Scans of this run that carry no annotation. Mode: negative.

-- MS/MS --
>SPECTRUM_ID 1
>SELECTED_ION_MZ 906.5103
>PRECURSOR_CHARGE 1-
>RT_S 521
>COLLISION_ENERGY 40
78.958: 14%
152.995: 26%
227.033: 4%
227.201: 92%
228.205: 4%
253.217: 7%
254.219: 4%
453.268: 4%
455.241: 100%
581.878: 4%

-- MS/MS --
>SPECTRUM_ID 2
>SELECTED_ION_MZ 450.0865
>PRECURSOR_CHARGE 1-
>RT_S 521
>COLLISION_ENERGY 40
78.958: 10%
140.011: 4%
196.037: 8%
214.048: 2%
253.217: 100%

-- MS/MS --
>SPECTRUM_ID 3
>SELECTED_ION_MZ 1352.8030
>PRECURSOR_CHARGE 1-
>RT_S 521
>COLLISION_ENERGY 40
140.011: 4%
196.037: 9%
253.217: 97%
254.221: 3%
450.262: 100%
451.265: 4%

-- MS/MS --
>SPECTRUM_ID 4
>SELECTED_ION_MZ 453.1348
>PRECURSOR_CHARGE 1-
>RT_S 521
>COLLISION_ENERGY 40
78.958: 27%
80.962: 9%
112.984: 5%
140.010: 6%
196.037: 7%
198.042: 8%
253.217: 38%
254.220: 100%
255.223: 70%
256.226: 61%

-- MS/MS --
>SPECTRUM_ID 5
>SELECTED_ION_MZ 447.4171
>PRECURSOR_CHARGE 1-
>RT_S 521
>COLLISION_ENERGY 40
78.958: 21%
96.969: 18%
146.960: 31%
174.955: 57%
218.135: 100%
236.225: 9%
242.943: 25%
253.218: 48%
410.359: 11%
434.124: 11%

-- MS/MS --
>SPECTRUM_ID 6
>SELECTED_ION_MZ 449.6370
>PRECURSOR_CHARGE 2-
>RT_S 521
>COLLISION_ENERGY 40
78.958: 12%
140.011: 4%
196.037: 8%
253.217: 100%

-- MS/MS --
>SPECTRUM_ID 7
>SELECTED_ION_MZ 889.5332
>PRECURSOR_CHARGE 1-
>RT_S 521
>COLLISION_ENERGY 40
78.958: 14%
140.011: 7%
196.038: 8%
224.880: 4%
241.217: 100%
253.217: 81%
438.262: 58%
438.325: 4%
450.262: 71%
450.329: 4%

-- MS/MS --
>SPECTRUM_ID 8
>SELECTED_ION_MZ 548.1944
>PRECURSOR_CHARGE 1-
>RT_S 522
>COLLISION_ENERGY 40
78.958: 100%
97.930: 15%
113.925: 15%
152.995: 60%
176.889: 18%
177.897: 23%
194.900: 43%
218.004: 30%
253.216: 32%
548.193: 66%

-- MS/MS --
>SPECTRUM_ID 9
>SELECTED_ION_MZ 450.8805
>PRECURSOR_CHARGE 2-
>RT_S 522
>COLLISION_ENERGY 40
78.958: 10%
140.011: 5%
196.037: 9%
253.217: 100%
254.220: 11%

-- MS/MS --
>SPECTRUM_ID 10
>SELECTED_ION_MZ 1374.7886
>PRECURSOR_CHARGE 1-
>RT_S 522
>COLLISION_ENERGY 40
140.010: 4%
196.037: 10%
214.048: 2%
253.217: 100%
254.221: 3%
450.262: 50%
923.516: 39%
924.519: 3%

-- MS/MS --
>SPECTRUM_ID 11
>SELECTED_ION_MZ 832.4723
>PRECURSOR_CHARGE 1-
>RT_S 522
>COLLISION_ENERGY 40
70.887: 2%
78.958: 52%
96.968: 5%
152.995: 100%
171.005: 3%
227.201: 2%
253.217: 44%
381.205: 49%
382.208: 3%
450.262: 36%

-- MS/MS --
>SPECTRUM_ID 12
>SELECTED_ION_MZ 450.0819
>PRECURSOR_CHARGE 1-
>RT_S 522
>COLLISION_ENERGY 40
78.958: 13%
140.011: 5%
196.037: 9%
253.217: 100%

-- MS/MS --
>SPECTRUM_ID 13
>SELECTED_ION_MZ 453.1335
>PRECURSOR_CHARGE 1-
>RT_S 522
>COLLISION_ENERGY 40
78.958: 29%
80.962: 8%
112.984: 6%
140.011: 5%
196.037: 8%
198.042: 8%
253.217: 46%
254.220: 100%
255.223: 82%
256.226: 57%

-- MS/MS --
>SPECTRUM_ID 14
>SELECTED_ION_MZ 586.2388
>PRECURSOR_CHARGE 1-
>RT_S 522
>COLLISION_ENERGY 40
78.958: 16%
140.010: 6%
152.995: 5%
196.037: 13%
227.201: 8%
253.217: 100%
254.221: 3%
424.245: 3%
450.262: 65%
518.250: 19%

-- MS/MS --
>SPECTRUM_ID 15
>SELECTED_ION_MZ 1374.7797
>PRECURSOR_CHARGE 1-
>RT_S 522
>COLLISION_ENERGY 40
140.010: 4%
196.037: 10%
253.217: 100%
254.221: 3%
450.262: 54%
923.515: 42%
924.521: 4%

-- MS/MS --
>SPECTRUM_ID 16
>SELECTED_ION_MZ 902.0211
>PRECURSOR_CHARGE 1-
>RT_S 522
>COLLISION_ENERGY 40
78.958: 14%
140.011: 5%
196.037: 9%
214.048: 2%
253.217: 100%
254.220: 9%
450.262: 78%
451.265: 6%

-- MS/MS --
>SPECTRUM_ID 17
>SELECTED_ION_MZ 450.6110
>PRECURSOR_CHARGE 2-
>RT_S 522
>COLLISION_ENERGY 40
78.958: 11%
140.011: 4%
196.037: 9%
214.047: 2%
253.217: 100%
254.220: 6%

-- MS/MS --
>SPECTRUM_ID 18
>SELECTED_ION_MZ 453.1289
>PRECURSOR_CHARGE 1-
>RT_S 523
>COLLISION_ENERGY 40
78.958: 34%
80.962: 10%
112.984: 6%
140.011: 7%
196.037: 8%
198.042: 8%
253.217: 49%
254.221: 100%
255.223: 86%
256.226: 52%

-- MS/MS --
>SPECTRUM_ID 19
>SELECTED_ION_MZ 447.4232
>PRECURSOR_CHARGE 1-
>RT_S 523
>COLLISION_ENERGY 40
78.959: 32%
96.968: 42%
146.960: 68%
174.955: 100%
218.173: 22%
242.944: 67%
253.218: 58%
279.235: 22%
326.992: 22%

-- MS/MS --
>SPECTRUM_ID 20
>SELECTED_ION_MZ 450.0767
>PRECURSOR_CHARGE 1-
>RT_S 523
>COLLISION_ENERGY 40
78.958: 17%
140.011: 5%
196.037: 9%
253.217: 100%

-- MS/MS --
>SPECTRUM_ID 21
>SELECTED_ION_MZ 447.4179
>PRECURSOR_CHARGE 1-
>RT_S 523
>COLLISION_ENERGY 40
78.958: 38%
96.968: 33%
140.834: 13%
146.960: 39%
174.955: 100%
218.848: 44%
218.876: 65%
242.943: 40%
253.218: 19%

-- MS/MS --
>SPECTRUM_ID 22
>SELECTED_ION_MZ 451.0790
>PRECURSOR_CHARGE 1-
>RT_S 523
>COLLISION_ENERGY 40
78.958: 22%
140.011: 5%
196.037: 11%
214.048: 3%
253.218: 100%
253.242: 2%
254.221: 36%

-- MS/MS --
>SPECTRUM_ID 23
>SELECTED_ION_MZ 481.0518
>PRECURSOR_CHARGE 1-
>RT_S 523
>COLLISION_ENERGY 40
78.958: 6%
152.995: 12%
227.032: 3%
253.217: 100%

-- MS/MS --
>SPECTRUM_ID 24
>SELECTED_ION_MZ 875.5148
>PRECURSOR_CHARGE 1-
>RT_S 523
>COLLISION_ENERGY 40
78.958: 22%
140.011: 10%
196.037: 16%
224.860: 6%
227.201: 100%
227.225: 8%
253.217: 99%
269.884: 4%
424.247: 67%
450.263: 96%

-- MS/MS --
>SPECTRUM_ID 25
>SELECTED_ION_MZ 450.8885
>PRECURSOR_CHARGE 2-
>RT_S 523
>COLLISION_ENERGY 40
78.958: 12%
140.011: 5%
196.037: 10%
253.217: 100%
254.220: 14%

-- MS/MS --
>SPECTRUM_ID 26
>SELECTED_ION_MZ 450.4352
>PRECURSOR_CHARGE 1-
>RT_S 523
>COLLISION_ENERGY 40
78.958: 14%
140.011: 4%
196.037: 9%
253.217: 100%
254.220: 4%

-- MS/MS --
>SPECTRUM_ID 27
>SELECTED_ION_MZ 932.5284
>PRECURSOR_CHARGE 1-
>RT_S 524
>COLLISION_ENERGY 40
78.958: 7%
152.995: 10%
253.217: 100%
254.220: 3%
481.257: 80%
482.260: 4%

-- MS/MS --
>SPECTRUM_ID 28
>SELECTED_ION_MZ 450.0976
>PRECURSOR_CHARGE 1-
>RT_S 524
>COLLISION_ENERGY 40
78.958: 16%
140.011: 5%
196.037: 9%
214.048: 2%
253.217: 100%

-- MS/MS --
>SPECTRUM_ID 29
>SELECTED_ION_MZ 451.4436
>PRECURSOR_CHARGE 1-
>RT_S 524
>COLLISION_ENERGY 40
78.958: 19%
140.011: 6%
196.037: 9%
197.040: 3%
214.048: 2%
253.217: 36%
254.221: 100%
255.224: 3%

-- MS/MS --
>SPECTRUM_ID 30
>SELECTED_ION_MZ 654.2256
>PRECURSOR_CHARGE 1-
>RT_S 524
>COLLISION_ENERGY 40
78.958: 15%
112.984: 12%
153.135: 4%
196.037: 16%
253.217: 100%
350.070: 4%
450.262: 62%
491.584: 6%
501.367: 4%
518.250: 19%

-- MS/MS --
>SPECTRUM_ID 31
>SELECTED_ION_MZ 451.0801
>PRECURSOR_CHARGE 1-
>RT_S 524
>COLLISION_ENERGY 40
78.958: 21%
140.011: 5%
196.037: 10%
214.048: 2%
253.218: 100%
254.221: 25%

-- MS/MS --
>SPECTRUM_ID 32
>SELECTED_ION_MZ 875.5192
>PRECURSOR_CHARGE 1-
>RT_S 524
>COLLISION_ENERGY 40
78.958: 23%
152.995: 7%
196.037: 18%
227.201: 97%
253.190: 9%
253.217: 100%
424.247: 67%
450.262: 79%
536.257: 6%
696.516: 9%

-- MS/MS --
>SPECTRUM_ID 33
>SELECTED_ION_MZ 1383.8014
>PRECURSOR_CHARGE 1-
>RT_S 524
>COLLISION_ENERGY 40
152.995: 7%
217.822: 12%
217.848: 30%
253.217: 100%
350.330: 4%
481.257: 93%
482.260: 6%
745.354: 4%
910.282: 4%
1286.028: 4%

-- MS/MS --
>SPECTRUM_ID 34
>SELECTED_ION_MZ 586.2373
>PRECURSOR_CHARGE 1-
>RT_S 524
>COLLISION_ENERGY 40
78.958: 17%
112.984: 5%
140.010: 5%
152.994: 4%
196.037: 15%
253.217: 100%
254.220: 3%
450.262: 71%
451.267: 4%
518.249: 18%

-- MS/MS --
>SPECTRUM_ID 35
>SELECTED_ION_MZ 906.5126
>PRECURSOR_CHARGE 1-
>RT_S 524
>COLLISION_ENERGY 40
78.958: 13%
152.995: 26%
227.032: 5%
227.201: 99%
228.204: 3%
253.216: 4%
455.241: 100%
456.247: 5%

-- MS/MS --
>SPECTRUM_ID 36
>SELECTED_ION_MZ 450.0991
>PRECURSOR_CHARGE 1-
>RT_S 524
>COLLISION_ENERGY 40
78.958: 11%
140.011: 4%
196.037: 9%
214.047: 2%
253.217: 100%
254.220: 3%

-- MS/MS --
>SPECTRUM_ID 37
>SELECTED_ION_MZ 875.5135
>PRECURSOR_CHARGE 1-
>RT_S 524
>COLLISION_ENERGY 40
78.958: 31%
140.011: 9%
196.037: 14%
224.867: 7%
227.201: 98%
253.217: 100%
424.247: 79%
450.263: 87%
605.492: 6%
844.833: 6%

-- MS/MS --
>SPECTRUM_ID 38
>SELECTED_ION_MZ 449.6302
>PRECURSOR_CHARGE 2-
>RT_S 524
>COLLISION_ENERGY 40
78.958: 11%
140.010: 5%
196.037: 9%
253.217: 100%

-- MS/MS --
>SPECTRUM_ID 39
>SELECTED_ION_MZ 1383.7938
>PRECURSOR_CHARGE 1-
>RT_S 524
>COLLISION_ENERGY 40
152.995: 14%
219.096: 9%
219.116: 15%
219.135: 9%
227.201: 6%
253.217: 100%
481.256: 89%
482.260: 5%
518.487: 5%
1257.791: 5%

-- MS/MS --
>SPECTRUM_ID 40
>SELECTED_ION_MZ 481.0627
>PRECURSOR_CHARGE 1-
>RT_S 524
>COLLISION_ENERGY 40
78.958: 5%
152.995: 12%
218.064: 3%
227.033: 2%
253.217: 100%
254.221: 2%

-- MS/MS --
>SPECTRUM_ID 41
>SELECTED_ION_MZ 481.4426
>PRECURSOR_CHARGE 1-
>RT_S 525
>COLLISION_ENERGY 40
78.958: 6%
152.995: 13%
218.868: 2%
227.032: 3%
253.217: 100%
254.220: 7%

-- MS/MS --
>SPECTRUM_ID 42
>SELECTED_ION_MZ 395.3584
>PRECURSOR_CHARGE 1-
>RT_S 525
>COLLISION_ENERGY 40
78.958: 3%
185.021: 2%
227.202: 100%
228.205: 5%

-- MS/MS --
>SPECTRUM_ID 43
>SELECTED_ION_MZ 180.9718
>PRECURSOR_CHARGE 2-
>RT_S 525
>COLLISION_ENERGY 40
65.479: 2%
68.994: 6%
71.827: 3%
86.986: 3%
108.809: 2%
112.984: 100%
143.204: 3%
161.002: 3%
224.857: 4%
224.879: 3%

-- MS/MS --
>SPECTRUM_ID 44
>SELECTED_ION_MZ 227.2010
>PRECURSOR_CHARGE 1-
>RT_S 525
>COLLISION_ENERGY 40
56.799: 1%
227.201: 100%

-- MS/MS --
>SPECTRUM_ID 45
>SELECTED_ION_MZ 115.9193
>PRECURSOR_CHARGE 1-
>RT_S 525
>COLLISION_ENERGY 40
99.925: 32%
100.924: 2%
115.920: 100%

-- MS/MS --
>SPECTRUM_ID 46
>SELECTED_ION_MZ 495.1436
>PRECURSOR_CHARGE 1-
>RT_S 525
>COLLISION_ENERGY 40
78.958: 53%
99.924: 13%
178.883: 30%
179.891: 19%
180.899: 11%
193.907: 29%
194.915: 14%
196.894: 47%
218.863: 12%
495.145: 100%

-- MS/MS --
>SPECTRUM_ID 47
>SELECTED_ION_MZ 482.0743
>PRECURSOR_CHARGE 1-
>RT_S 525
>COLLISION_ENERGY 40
78.958: 5%
152.995: 13%
227.032: 3%
253.217: 100%
254.220: 35%

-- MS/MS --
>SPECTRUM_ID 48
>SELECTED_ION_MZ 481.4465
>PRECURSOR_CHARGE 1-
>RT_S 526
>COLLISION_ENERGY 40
78.958: 5%
152.995: 12%
227.032: 3%
253.217: 100%
254.220: 7%

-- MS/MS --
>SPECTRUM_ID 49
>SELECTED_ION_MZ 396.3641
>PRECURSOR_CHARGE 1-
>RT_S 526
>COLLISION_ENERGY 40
78.958: 3%
110.984: 2%
185.021: 2%
227.201: 31%
228.205: 100%
229.207: 3%

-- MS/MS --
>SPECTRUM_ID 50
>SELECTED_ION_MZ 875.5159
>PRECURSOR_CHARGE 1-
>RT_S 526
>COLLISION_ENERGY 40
78.958: 39%
227.201: 100%
228.205: 13%
253.217: 95%
333.337: 11%
409.001: 20%
424.248: 53%
450.265: 58%
619.206: 16%
694.525: 13%

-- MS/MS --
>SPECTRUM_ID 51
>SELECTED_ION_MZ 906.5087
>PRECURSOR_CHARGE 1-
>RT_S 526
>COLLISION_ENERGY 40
78.958: 17%
152.995: 22%
209.024: 7%
221.837: 13%
221.858: 12%
227.201: 100%
253.217: 14%
455.241: 99%
481.258: 14%
626.800: 7%

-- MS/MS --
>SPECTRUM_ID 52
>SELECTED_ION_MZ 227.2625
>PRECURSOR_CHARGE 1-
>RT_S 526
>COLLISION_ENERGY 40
227.148: 1%
227.202: 100%
227.256: 1%
227.269: 1%

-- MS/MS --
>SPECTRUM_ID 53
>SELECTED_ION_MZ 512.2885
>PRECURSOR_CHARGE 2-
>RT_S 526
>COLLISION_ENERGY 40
78.958: 21%
152.607: 5%
152.995: 47%
218.173: 16%
218.212: 10%
267.233: 100%
268.237: 10%
512.289: 38%
565.456: 5%
757.347: 12%

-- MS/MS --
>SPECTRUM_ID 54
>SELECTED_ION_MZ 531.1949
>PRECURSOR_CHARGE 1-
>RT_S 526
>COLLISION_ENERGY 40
78.958: 5%
110.984: 2%
112.985: 3%
167.011: 3%
227.201: 100%
228.205: 2%
395.220: 42%
463.207: 24%

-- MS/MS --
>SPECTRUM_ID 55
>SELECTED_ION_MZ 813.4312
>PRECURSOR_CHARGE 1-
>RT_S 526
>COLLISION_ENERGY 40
78.958: 4%
110.984: 3%
185.021: 2%
227.201: 100%
228.205: 3%
395.220: 38%
813.432: 5%

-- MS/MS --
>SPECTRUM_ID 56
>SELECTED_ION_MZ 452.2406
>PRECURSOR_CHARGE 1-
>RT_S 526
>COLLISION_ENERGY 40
78.958: 28%
140.011: 5%
152.995: 15%
196.037: 7%
197.040: 4%
198.042: 5%
227.201: 55%
253.217: 60%
254.220: 62%
255.223: 100%

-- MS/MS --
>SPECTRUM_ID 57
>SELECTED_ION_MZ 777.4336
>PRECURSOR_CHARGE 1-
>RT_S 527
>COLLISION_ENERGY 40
78.958: 64%
96.968: 6%
152.995: 100%
171.005: 3%
219.117: 4%
219.138: 3%
227.201: 27%
381.204: 67%
382.210: 3%
395.220: 13%

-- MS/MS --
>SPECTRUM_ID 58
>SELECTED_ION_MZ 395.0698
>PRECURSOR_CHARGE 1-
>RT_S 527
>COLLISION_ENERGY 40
78.958: 2%
110.984: 2%
185.021: 2%
227.202: 100%
228.205: 2%

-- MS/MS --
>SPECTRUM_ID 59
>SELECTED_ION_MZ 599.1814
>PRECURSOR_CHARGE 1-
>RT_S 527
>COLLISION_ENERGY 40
78.958: 4%
110.984: 3%
112.984: 18%
167.011: 3%
227.201: 100%
228.205: 5%
395.220: 41%
463.207: 29%

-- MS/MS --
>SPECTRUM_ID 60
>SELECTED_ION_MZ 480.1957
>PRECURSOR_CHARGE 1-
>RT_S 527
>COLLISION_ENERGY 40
61.987: 3%
78.958: 5%
152.995: 11%
227.032: 2%
227.201: 4%
253.218: 100%

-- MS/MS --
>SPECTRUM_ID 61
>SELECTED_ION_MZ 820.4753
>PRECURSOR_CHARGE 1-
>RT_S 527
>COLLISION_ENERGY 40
78.958: 6%
196.037: 4%
220.890: 3%
227.201: 100%
395.221: 17%
424.246: 48%
425.255: 4%
478.741: 4%
694.756: 4%

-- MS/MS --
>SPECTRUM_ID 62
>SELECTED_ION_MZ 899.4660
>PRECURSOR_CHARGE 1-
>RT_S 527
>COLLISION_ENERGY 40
78.958: 8%
152.995: 14%
224.868: 3%
227.201: 13%
253.217: 100%
254.220: 3%
395.220: 3%
481.256: 80%
482.267: 3%
899.468: 5%

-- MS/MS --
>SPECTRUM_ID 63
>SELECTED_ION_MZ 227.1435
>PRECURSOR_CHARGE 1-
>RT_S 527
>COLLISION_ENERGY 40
219.117: 69%
227.146: 100%

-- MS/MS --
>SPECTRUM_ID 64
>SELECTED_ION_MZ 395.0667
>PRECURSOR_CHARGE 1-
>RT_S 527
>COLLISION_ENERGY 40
78.958: 2%
185.021: 2%
227.201: 100%
228.205: 3%

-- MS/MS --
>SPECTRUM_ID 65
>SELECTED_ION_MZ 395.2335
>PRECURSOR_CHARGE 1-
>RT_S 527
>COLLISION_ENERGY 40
78.958: 2%
110.984: 2%
185.021: 2%
227.201: 100%
228.205: 5%

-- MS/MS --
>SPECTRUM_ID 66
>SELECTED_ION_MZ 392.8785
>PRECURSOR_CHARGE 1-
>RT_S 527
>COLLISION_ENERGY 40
78.958: 6%
110.984: 4%
167.011: 4%
179.213: 2%
185.021: 4%
225.160: 4%
225.185: 100%
325.184: 3%
352.987: 3%
377.265: 3%

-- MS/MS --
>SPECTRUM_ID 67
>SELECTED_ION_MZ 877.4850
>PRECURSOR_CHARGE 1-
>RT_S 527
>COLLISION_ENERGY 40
73.910: 3%
78.958: 9%
125.897: 3%
152.995: 11%
253.217: 100%
254.221: 4%
376.174: 3%
414.091: 3%
481.256: 82%
797.555: 3%

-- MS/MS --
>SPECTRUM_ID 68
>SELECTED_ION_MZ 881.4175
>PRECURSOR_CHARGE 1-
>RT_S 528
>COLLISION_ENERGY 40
78.958: 4%
110.984: 2%
185.021: 2%
227.201: 100%
228.204: 2%
395.220: 35%
463.206: 10%
813.431: 9%

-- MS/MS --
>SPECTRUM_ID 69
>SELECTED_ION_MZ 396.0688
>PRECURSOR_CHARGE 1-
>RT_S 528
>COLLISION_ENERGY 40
78.958: 3%
110.984: 2%
185.021: 3%
227.202: 100%
228.205: 34%

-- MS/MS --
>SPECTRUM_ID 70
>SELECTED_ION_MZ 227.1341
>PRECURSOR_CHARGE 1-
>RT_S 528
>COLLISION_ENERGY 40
56.799: 100%

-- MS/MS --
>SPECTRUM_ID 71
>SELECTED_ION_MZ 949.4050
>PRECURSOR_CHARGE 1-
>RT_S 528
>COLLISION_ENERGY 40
78.958: 4%
110.984: 3%
112.984: 3%
167.011: 2%
185.021: 3%
227.201: 100%
228.205: 3%
395.219: 34%
463.208: 21%
813.426: 8%

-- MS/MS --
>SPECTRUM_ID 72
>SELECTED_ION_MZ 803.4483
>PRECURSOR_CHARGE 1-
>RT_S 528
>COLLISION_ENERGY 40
78.958: 46%
96.968: 7%
112.984: 5%
152.995: 100%
171.005: 4%
220.933: 4%
227.201: 26%
395.219: 10%
407.220: 51%
463.208: 3%

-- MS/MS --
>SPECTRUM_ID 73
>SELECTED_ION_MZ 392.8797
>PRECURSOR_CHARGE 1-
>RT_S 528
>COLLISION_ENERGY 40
78.958: 9%
110.984: 4%
167.011: 4%
185.021: 2%
189.206: 2%
225.160: 4%
225.185: 100%
325.184: 4%
352.981: 4%
372.997: 3%

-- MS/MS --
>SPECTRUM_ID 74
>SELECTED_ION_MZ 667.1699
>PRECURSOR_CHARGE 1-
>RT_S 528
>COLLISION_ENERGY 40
78.958: 5%
112.984: 33%
167.010: 4%
219.066: 6%
219.087: 11%
219.107: 5%
227.175: 4%
227.201: 100%
395.220: 23%
463.207: 40%

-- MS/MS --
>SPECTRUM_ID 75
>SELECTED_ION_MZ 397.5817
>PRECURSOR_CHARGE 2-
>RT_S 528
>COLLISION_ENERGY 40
78.958: 3%
96.959: 5%
110.984: 3%
227.201: 73%
228.205: 53%
229.207: 100%
230.209: 4%

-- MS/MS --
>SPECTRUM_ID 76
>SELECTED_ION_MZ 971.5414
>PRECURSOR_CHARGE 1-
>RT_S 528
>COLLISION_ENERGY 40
78.958: 84%
96.968: 9%
152.995: 100%
210.172: 4%
224.860: 6%
227.201: 34%
253.217: 29%
520.270: 16%
546.286: 14%
971.543: 32%

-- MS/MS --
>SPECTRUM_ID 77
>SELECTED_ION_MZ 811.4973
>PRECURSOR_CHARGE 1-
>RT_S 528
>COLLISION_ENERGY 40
78.957: 8%
226.183: 6%
227.201: 100%
395.220: 40%
432.100: 5%
694.059: 7%

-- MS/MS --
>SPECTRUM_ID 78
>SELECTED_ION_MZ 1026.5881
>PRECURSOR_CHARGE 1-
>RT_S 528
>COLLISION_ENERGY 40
78.958: 79%
96.968: 7%
152.995: 100%
153.998: 8%
267.233: 38%
268.237: 25%
560.301: 12%
561.305: 19%
930.227: 6%
1026.595: 39%

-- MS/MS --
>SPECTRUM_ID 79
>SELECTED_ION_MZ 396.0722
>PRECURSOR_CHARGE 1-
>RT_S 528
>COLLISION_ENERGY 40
78.958: 6%
110.984: 5%
185.021: 4%
227.202: 100%
228.205: 62%

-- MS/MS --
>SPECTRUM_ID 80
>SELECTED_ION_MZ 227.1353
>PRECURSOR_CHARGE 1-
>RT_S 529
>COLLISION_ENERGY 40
219.085: 100%
219.106: 47%

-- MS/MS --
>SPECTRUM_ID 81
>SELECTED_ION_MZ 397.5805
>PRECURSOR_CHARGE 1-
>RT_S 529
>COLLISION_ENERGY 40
78.958: 4%
96.959: 4%
110.984: 3%
185.021: 2%
187.026: 2%
219.124: 2%
227.201: 75%
228.205: 54%
229.207: 100%
230.209: 4%

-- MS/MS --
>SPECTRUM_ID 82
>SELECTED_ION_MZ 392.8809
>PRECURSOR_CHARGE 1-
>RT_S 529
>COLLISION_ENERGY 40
78.958: 6%
110.984: 4%
167.010: 4%
185.022: 3%
219.104: 8%
219.131: 10%
225.185: 100%
226.189: 2%
325.183: 3%
332.993: 3%

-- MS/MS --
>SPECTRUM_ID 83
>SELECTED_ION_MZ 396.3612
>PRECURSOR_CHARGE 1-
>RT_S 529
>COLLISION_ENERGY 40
78.958: 3%
110.984: 2%
185.021: 3%
227.201: 33%
228.205: 100%
229.207: 4%

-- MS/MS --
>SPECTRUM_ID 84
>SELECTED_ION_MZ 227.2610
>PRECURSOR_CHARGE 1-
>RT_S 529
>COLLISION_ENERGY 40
221.841: 100%

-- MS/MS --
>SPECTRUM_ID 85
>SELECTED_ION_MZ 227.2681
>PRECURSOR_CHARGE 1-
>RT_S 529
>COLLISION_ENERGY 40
227.139: 1%
227.145: 1%
227.159: 1%
227.201: 100%
227.243: 1%
227.253: 1%

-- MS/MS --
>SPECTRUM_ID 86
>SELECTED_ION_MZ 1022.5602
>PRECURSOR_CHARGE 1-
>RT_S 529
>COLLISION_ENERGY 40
78.958: 14%
152.995: 20%
196.037: 7%
267.233: 100%
268.057: 4%
268.237: 4%
464.275: 11%
626.331: 84%
627.337: 8%
731.382: 3%

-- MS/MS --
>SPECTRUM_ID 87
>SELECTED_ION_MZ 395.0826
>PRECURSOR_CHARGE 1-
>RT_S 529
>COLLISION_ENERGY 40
78.958: 2%
185.021: 3%
227.201: 100%
228.204: 2%

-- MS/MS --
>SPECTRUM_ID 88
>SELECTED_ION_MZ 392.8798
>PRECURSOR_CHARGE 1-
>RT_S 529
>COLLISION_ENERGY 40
78.958: 8%
110.984: 5%
167.010: 6%
185.021: 3%
219.076: 3%
219.095: 7%
219.119: 18%
225.160: 4%
225.185: 100%
352.983: 3%

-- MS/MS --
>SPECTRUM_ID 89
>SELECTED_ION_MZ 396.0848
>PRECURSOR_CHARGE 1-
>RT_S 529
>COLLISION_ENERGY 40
78.958: 3%
110.984: 3%
185.021: 3%
227.201: 100%
228.205: 64%

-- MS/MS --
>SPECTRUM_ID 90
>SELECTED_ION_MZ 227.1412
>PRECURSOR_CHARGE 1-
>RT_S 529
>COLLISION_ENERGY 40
56.799: 100%

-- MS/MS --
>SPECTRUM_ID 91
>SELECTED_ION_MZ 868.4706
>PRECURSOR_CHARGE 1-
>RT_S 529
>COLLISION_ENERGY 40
78.958: 23%
140.011: 6%
196.037: 8%
214.048: 4%
221.849: 5%
227.201: 75%
253.217: 100%
395.220: 37%
450.262: 85%
868.473: 17%

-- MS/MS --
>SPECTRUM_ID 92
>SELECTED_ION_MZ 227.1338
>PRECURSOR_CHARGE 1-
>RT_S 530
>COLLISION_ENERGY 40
56.799: 100%

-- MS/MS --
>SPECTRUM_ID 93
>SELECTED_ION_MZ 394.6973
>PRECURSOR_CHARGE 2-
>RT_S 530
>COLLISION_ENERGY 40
110.984: 2%
185.021: 2%
227.201: 100%

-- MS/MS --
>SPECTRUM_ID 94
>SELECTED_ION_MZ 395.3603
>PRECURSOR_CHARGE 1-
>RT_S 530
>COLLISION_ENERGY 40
78.958: 3%
110.984: 3%
185.021: 2%
227.201: 100%
228.204: 4%

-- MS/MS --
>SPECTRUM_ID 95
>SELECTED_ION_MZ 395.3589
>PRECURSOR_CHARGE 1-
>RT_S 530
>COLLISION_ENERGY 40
78.958: 3%
110.984: 2%
185.021: 2%
227.202: 100%
228.205: 4%

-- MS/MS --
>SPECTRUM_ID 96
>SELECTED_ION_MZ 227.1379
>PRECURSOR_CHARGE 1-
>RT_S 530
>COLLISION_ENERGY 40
227.134: 1%
227.147: 1%
227.201: 100%
227.241: 1%
227.254: 1%

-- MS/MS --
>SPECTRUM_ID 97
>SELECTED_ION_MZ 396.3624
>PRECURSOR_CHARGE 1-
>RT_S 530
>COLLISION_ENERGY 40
78.958: 3%
110.984: 3%
185.021: 2%
227.201: 33%
228.205: 100%
229.207: 3%

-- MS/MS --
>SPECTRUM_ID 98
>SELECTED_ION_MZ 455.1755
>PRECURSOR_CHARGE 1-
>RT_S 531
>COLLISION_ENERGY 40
78.958: 10%
152.995: 21%
227.031: 3%
227.201: 100%
228.205: 3%
423.215: 4%

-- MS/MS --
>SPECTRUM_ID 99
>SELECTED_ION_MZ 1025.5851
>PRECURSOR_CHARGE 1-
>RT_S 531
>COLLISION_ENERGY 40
78.958: 79%
96.969: 5%
152.995: 100%
219.066: 4%
219.087: 11%
219.109: 5%
267.233: 53%
421.237: 6%
560.299: 32%
1025.584: 34%

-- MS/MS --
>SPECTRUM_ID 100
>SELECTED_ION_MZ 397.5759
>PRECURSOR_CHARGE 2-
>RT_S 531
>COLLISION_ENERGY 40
78.958: 4%
110.984: 3%
185.021: 2%
227.201: 70%
228.205: 52%
229.207: 100%
230.210: 4%

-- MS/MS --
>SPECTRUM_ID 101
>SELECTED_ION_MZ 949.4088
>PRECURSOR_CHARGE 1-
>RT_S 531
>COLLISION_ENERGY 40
78.958: 5%
167.011: 2%
227.201: 100%
228.206: 3%
395.219: 32%
463.208: 24%
813.433: 5%

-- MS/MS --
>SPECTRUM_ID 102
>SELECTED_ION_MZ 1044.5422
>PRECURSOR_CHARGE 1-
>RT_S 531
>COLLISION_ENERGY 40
78.958: 24%
122.000: 6%
152.995: 26%
196.038: 8%
227.201: 14%
267.233: 100%
268.059: 5%
464.278: 15%
626.331: 86%
627.334: 6%

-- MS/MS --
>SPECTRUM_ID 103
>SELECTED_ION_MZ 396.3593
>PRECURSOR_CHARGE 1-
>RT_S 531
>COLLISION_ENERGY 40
78.958: 3%
110.984: 2%
185.021: 2%
227.201: 31%
228.205: 100%
229.207: 3%

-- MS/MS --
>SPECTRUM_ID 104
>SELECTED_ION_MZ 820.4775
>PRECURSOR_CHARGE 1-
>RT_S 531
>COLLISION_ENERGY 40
78.958: 10%
79.928: 4%
152.995: 6%
227.201: 100%
228.204: 4%
395.221: 14%
424.247: 42%
713.804: 5%

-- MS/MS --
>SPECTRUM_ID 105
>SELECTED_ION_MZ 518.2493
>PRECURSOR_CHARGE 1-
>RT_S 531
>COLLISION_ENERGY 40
78.958: 23%
140.011: 5%
152.995: 14%
196.037: 7%
218.130: 5%
218.168: 5%
253.217: 100%
267.234: 4%
268.235: 7%
450.262: 65%

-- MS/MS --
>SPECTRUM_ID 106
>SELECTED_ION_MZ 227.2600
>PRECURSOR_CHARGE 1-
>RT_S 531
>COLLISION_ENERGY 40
227.147: 1%
227.158: 1%
227.201: 100%
227.272: 1%

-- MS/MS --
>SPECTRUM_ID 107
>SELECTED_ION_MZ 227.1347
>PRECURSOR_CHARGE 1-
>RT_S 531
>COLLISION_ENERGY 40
219.094: 71%
219.116: 100%

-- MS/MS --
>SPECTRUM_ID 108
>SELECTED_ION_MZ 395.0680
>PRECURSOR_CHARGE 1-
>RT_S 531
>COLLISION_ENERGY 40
78.958: 3%
185.021: 2%
227.201: 100%
228.205: 3%

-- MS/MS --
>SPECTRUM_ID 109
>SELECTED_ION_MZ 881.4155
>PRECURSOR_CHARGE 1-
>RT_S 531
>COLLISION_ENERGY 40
78.958: 5%
110.984: 3%
167.010: 2%
185.021: 3%
227.201: 100%
228.204: 3%
395.220: 37%
463.208: 10%
813.428: 8%

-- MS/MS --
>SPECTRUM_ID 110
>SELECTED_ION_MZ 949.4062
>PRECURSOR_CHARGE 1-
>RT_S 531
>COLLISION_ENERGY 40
78.958: 5%
110.984: 4%
112.984: 3%
185.021: 3%
227.175: 4%
227.201: 100%
228.205: 3%
395.219: 37%
463.208: 23%
813.434: 5%

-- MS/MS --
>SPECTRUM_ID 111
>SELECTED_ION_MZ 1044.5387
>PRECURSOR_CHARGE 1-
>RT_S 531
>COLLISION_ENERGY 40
78.958: 27%
122.000: 6%
152.995: 25%
196.037: 9%
227.201: 13%
267.233: 100%
268.060: 5%
464.276: 13%
626.331: 84%
627.333: 7%

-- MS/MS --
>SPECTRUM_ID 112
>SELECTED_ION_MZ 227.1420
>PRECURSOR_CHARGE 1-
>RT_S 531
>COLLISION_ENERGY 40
227.149: 1%
227.158: 1%
227.202: 100%
227.244: 1%
227.256: 1%
227.270: 1%

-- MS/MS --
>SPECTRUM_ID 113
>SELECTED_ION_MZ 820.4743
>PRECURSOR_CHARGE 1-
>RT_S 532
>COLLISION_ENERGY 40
78.958: 10%
98.953: 4%
221.822: 7%
221.843: 10%
225.972: 5%
227.201: 100%
395.221: 20%
419.471: 5%
424.248: 49%
793.633: 6%

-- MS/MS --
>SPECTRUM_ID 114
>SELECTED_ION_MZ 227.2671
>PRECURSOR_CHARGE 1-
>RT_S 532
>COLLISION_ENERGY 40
227.148: 1%
227.160: 1%
227.201: 100%
227.256: 1%
227.269: 1%

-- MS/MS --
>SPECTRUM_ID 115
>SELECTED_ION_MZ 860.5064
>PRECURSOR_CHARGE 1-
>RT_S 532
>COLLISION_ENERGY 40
78.958: 11%
112.984: 6%
212.228: 6%
224.860: 7%
227.201: 46%
259.893: 6%
267.233: 100%
395.220: 18%
413.935: 5%
464.278: 58%

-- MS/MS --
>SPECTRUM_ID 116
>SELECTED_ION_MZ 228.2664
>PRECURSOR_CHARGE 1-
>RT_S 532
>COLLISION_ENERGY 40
57.050: 100%
221.835: 50%

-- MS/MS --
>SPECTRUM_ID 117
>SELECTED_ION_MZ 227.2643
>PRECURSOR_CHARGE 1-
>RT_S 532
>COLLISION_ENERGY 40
219.134: 100%

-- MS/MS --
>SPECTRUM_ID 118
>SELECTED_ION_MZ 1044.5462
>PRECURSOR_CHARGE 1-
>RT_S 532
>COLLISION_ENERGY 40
78.958: 21%
122.000: 6%
152.995: 23%
196.037: 7%
227.201: 12%
267.233: 100%
268.061: 4%
464.278: 12%
626.331: 77%
627.336: 5%

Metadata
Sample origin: Edwardsiella tarda
Acquired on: Agilent 6470A
Time: 5 h
Treatment: control (no arginine)
Material: Bacterial cells
Medium: M9 minimal medium
Strain: ATCC 15947
This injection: sample source: Wild-type
Project: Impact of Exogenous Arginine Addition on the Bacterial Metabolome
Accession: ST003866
